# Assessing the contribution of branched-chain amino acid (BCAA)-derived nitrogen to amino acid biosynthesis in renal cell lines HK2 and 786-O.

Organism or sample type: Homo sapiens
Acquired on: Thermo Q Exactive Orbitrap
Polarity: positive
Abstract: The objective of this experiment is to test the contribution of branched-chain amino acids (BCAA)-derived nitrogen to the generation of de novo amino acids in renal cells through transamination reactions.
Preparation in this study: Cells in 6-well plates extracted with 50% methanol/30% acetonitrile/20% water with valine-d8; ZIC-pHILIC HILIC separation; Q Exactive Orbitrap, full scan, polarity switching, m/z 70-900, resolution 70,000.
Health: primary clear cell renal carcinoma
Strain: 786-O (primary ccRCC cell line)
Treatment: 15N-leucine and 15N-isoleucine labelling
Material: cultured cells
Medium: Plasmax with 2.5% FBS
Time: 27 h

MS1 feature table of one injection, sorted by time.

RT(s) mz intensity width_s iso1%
247 400.886 7.6e4 9 -
248 106.086 1.9e5 24 -
248 129.065 8.8e4 9 -
250 174.125 6.6e5 18 11
250 173.128 3.9e5 17 -
250 189.086 2.6e5 19 -
250 166.097 2.4e5 146 -
250 370.232 1.8e5 18 -
250 275.102 1.5e5 18 -
250 306.180 1.5e5 52 -
250 237.195 1.1e5 33 -
250 235.168 8.7e4 61 -
250 159.076 7.8e4 15 -
250 154.122 7.8e4 31 -
251 204.112 7.0e5 11 -
251 371.228 3.1e5 13 25
251 205.119 3.1e5 15 -
251 459.098 2.4e5 17 -
251 217.054 2.0e5 20 -
251 204.105 1.7e5 15 -
251 462.096 1.1e5 10 -
251 187.126 9.6e4 5 -
251 211.068 9.6e4 14 -
251 584.470 8.9e4 47 -
251 236.915 8.5e4 11 -
252 212.105 1.4e5 13 -
252 458.101 1.3e5 13 -
252 132.096 1.3e5 11 -
253 98.984 6.3e5 17 -
253 204.151 4.4e5 10 -
253 129.102 3.8e5 15 -
253 204.135 3.5e5 17 -
253 144.101 2.6e5 18 -
253 445.163 2.1e5 18 -
253 204.088 2.0e5 15 -
253 89.071 1.5e5 89 -
253 614.481 1.3e5 40 -
253 212.126 1.1e5 6 -
253 204.098 1.1e5 6 -
253 172.169 8.8e4 41 -
253 132.117 8.7e4 6 -
253 395.354 8.4e4 22 -
255 100.112 1.0e6 58 -
255 204.154 4.4e5 11 -
255 204.095 3.8e5 10 -
255 148.060 2.5e5 20 -
255 212.084 1.9e5 27 -
255 115.075 7.9e4 50 -
256 163.072 9.0e5 18 9
256 419.312 2.4e5 22 -
256 177.062 1.6e5 17 -
256 133.083 1.4e5 17 -
256 141.090 1.2e5 22 -
256 217.068 1.0e5 15 -
256 252.002 8.2e4 11 -
257 145.049 3.2e5 14 -
257 85.028 2.0e5 8 -
257 131.046 1.5e5 9 -
257 209.091 1.4e5 15 -
257 176.037 1.4e5 10 -
257 215.163 1.3e5 13 -
257 106.049 8.9e4 14 -
259 205.120 3.8e5 11 -
259 538.161 1.7e5 9 -
259 97.039 1.4e5 6 -
259 430.069 8.7e4 9 -
260 118.082 8.3e5 6 -
260 118.121 3.8e5 6 -
260 204.201 2.1e5 9 -
260 85.027 2.0e5 8 -
260 204.159 1.7e5 10 -
260 225.134 1.2e5 10 -
261 204.130 6.8e5 22 -
261 118.080 3.8e5 15 -
261 97.991 2.0e5 202 -
261 556.439 1.3e5 12 -
262 180.159 1.7e5 98 -
262 306.253 1.1e5 14 -
262 274.909 9.6e4 17 -
264 88.075 6.7e5 36 -
264 413.264 1.9e5 10 -
264 316.187 1.3e5 9 -
264 88.050 1.1e5 8 -
265 127.072 5.5e5 17 -
265 118.093 4.0e5 18 -
265 105.074 2.8e5 189 -
265 228.268 1.2e5 57 -
266 118.071 1.0e6 8 -
266 310.234 3.9e5 139 -
266 118.102 3.4e5 17 14
266 118.069 2.7e5 9 -
268 149.117 2.7e5 269 -
268 176.139 2.5e5 10 -
268 283.026 1.0e5 40 -
269 235.164 3.7e5 12 -
269 140.068 3.5e5 12 -
269 257.147 2.3e5 7 -
269 540.445 1.6e5 17 -
269 275.257 1.3e5 96 -
269 527.433 1.1e5 13 -
270 118.091 8.5e5 10 -
270 118.094 3.9e5 23 -
270 118.076 3.1e5 18 -
272 418.314 1.0e5 23 -
273 118.120 6.0e5 6 -
273 139.017 5.0e5 212 -
273 118.049 3.8e5 8 -
273 461.095 1.8e5 13 -
273 291.069 1.7e5 14 -
273 216.057 1.6e5 23 -
274 98.984 6.2e5 14 -
274 118.052 3.6e5 8 -
274 212.085 1.9e5 10 -
274 460.098 1.9e5 16 -
274 370.232 1.7e5 17 -
274 176.065 1.4e5 9 -
274 254.172 1.1e5 7 -
274 214.119 9.9e4 8 -
275 139.050 2.8e5 12 -
275 262.143 1.9e5 97 -
275 304.299 1.6e5 5 -
275 328.331 1.5e5 23 -
275 137.045 1.2e5 19 -
275 123.040 1.0e5 55 -
275 129.138 9.7e4 12 -
277 118.122 2.0e5 22 -
277 212.126 9.1e4 19 -
277 406.220 8.6e4 4 -
277 257.073 8.4e4 13 -
277 152.127 8.0e4 48 -
278 235.168 9.7e4 18 -
278 171.137 8.4e4 19 -
278 122.060 7.9e4 66 -
279 277.198 1.3e5 83 -
281 123.055 8.4e5 58 -
281 213.122 4.1e5 81 -
281 157.060 1.4e5 27 -
281 322.153 1.3e5 50 -
281 164.091 1.2e5 24 -
281 348.027 9.3e4 45 -
281 212.062 8.2e4 22 -
281 194.022 8.0e4 10 -
283 175.071 1.1e5 18 -
284 151.057 9.0e4 11 -
286 104.052 5.6e5 20 -
286 139.050 3.8e5 20 -
286 143.081 1.7e5 38 -
286 143.106 7.7e4 72 -
287 156.174 8.4e5 19 12
287 136.021 6.5e5 93 -
287 102.055 1.5e5 19 -
287 148.042 1.1e5 13 -
287 234.014 9.7e4 14 -
288 274.909 1.2e5 26 -
288 109.101 9.5e4 31 -
290 155.053 8.8e4 17 -
290 145.097 8.6e4 65 -
291 128.106 1.5e5 90 -
291 139.086 8.6e4 67 -
292 187.999 1.0e5 73 -
293 229.154 8.0e4 58 -
295 204.086 2.1e5 58 -
296 205.086 1.8e5 10 -
296 186.075 9.8e4 26 -
297 194.047 3.7e5 38 -
299 138.054 3.9e5 21 -
299 430.070 1.0e5 42 -
299 222.096 9.0e4 30 -
299 155.046 8.2e4 77 -
300 289.052 3.0e5 26 -
300 188.060 1.3e5 20 -
300 225.122 8.6e4 18 -
301 212.127 1.2e5 10 -
301 173.080 8.9e4 24 -
302 84.044 1.0e6 5 -
302 142.158 8.4e5 32 -
302 88.075 5.9e5 24 -
302 244.078 5.5e5 63 9
302 205.086 3.1e5 18 -
302 158.083 2.1e5 6 -
302 175.086 1.8e5 6 -
302 188.061 1.8e5 19 -
302 157.075 1.8e5 4 -
302 125.107 1.7e5 87 -
302 221.091 1.4e5 12 -
302 205.110 1.1e5 17 -
302 191.081 9.7e4 24 -
302 189.066 8.3e4 19 -
302 443.227 8.2e4 19 -
302 188.081 7.8e4 18 -
304 227.078 9.9e5 20 12
304 118.065 4.5e5 20 -
304 130.065 3.8e5 27 -
304 275.102 1.8e5 35 -
304 143.072 1.3e5 14 -
304 160.075 9.0e4 17 -
304 144.065 8.4e4 27 -
305 146.059 8.4e5 20 13
305 243.052 2.6e5 19 -
305 246.123 2.0e5 20 -
